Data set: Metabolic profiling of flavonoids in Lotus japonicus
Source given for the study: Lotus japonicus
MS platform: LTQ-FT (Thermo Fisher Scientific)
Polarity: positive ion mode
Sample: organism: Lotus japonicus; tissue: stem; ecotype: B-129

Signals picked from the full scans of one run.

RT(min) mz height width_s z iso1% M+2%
41.54 378.035 3.9e4 8 - - -
41.57 667.297 4.7e4 11 1 36 9
41.69 657.179 4.2e4 9 1 34 -
41.69 652.223 3.9e4 9 1 35 -
41.77 700.281 4.2e4 9 1 37 9
41.99 376.038 4.1e4 17 - - -
42.22 376.038 4.0e4 13 - - -
42.29 1121.572 9.3e4 17 1 64 22
42.29 570.239 9.2e4 10 1 24 5
42.29 575.194 4.1e4 10 1 32 -
42.39 859.168 1.3e5 10 1 45 12
42.39 441.079 6.7e4 13 1 21 -
42.39 419.091 5.7e4 10 1 22 12
42.39 376.038 3.8e4 7 - - -
42.40 419.097 4.4e5 12 1 20 2
42.45 633.272 7.8e4 10 1 33 7
42.45 628.317 6.8e4 10 1 29 6
42.58 667.297 7.4e4 11 1 40 6
42.65 459.222 9.4e4 12 1 22 -
42.65 1267.593 3.9e4 9 1 56 25
42.72 1253.614 3.0e5 10 1 67 26
42.73 1121.572 5.1e4 12 1 66 21
42.73 959.520 4.7e4 11 1 55 19
42.73 1275.597 4.7e4 12 1 65 27
42.75 419.264 6.8e4 9 1 25 -
42.75 859.502 3.8e4 7 1 46 -
42.76 441.246 2.8e5 10 1 22 2
42.76 481.186 4.4e4 10 1 22 50
42.76 401.253 4.3e4 10 1 25 -
42.76 1101.694 3.8e4 1500 1 75 -
42.76 441.239 3.7e4 10 1 26 9
42.96 1012.452 3.9e4 41 - - -
43.19 376.038 4.3e4 109 - - -
43.49 331.080 6.0e4 5 - - -
43.54 515.116 7.9e4 10 - - -
43.54 459.222 7.0e4 11 1 27 -
43.54 1091.562 4.9e4 11 1 53 19
43.55 331.081 1.1e5 8 1 18 -
43.62 441.246 7.8e4 11 1 22 3
43.65 301.070 3.7e4 5 1 22 -
43.67 679.297 3.8e4 10 1 34 -
43.72 1121.572 1.4e5 9 1 63 22
43.72 485.105 6.6e4 11 1 21 -
43.72 301.071 6.0e4 8 1 15 -
43.72 480.150 4.3e4 10 1 25 -
43.75 1135.551 3.9e4 10 1 51 25
44.02 449.108 1.1e5 12 1 22 3
44.09 560.234 3.7e4 11 1 26 -
44.17 1227.466 6.5e4 10 1 65 25
44.17 507.316 3.9e4 8 1 24 -
44.19 378.035 4.4e4 239 - - -
44.27 1213.451 4.8e4 9 1 59 24
44.27 1207.572 4.5e4 12 1 63 27
44.35 570.239 4.6e4 11 1 23 -
44.37 433.106 4.4e4 6 - - -
44.43 287.055 4.7e4 7 - - -
44.45 455.095 5.1e4 11 1 23 -
44.47 433.113 5.3e5 11 1 21 2
44.47 887.200 4.5e4 9 1 47 12
44.47 216.556 4.2e4 10 2 14 -
44.61 631.295 6.4e5 10 2 65 -
44.61 630.793 1.1e5 12 - - -
44.61 631.282 8.8e4 12 2 45 -
44.61 507.063 6.1e4 13 1 25 101
44.61 315.648 5.4e4 10 - - -
44.63 1261.583 1.1e6 12 1 64 26
44.63 642.287 5.3e4 12 2 77 -
44.63 630.782 4.6e4 12 - - -
44.65 1283.566 1.0e5 14 1 71 29
44.65 1115.526 9.6e4 12 1 57 24
44.66 1099.531 8.3e4 11 1 61 23
44.66 326.023 3.8e4 15 1 16 -
44.70 777.442 7.3e4 13 1 52 12
44.71 953.473 2.4e5 14 1 53 19
44.71 1262.085 4.4e4 9 1 43 -
44.84 945.338 5.1e4 9 1 44 15
45.07 1251.635 5.9e4 9 1 64 26
45.63 376.038 4.3e4 92 - - -
45.76 1251.598 1.1e5 10 1 67 28
45.88 376.038 4.6e4 12 - - -
46.15 897.280 4.5e4 10 1 50 15
46.20 376.038 3.9e4 13 - - -
46.24 507.316 8.2e4 11 1 26 -
46.25 525.327 1.3e5 10 1 27 3
46.25 547.309 1.1e5 11 1 24 3
46.37 376.038 4.1e4 12 - - -
46.54 376.038 4.3e4 6 - - -
46.60 376.038 4.1e4 5 - - -
46.65 651.302 3.1e5 10 1 36 7
46.65 673.284 5.2e4 9 1 34 -
46.71 680.312 6.0e4 10 1 28 -
46.74 466.265 7.6e4 10 1 24 -
46.75 471.220 1.7e5 11 1 21 -
46.86 1249.619 4.1e4 10 1 63 26
47.17 525.327 8.8e4 9 1 30 3
47.17 547.309 7.0e4 9 1 24 -
47.54 378.035 4.5e4 150 1 16 -
47.62 680.312 4.7e4 10 1 31 8
47.87 805.291 4.6e4 11 1 49 9
48.26 517.134 4.0e4 11 1 29 -
48.29 1123.676 2.1e5 535 - - -
48.44 608.255 7.0e4 10 1 32 5
48.54 1125.683 5.4e4 320 - - -
48.78 376.038 4.3e4 140 - - -
48.91 1124.679 1.4e5 536 - - -
48.97 378.035 4.2e4 21 1 19 38
49.12 810.414 1.3e5 727 - - -
49.22 752.333 3.9e4 12 1 35 9
49.42 633.292 1.1e5 17 1 35 6
49.42 973.499 6.5e4 10 1 61 16
49.50 810.916 1.1e5 725 - - -
49.55 742.385 4.2e4 11 1 43 12
49.57 562.751 3.7e4 13 2 68 -
49.59 1067.502 1.3e5 12 1 56 19
49.59 899.463 6.6e4 11 1 51 16
49.59 376.038 4.9e4 51 1 17 88
49.60 1045.520 9.8e5 11 1 56 19
49.60 522.761 1.0e5 11 2 48 -
49.60 522.754 4.0e4 11 2 54 -
49.89 811.417 4.9e4 572 - - -
49.97 376.038 4.0e4 4 1 16 102
52.29 811.921 5.3e4 10 - - -
53.34 811.923 5.2e4 21 1 5 -
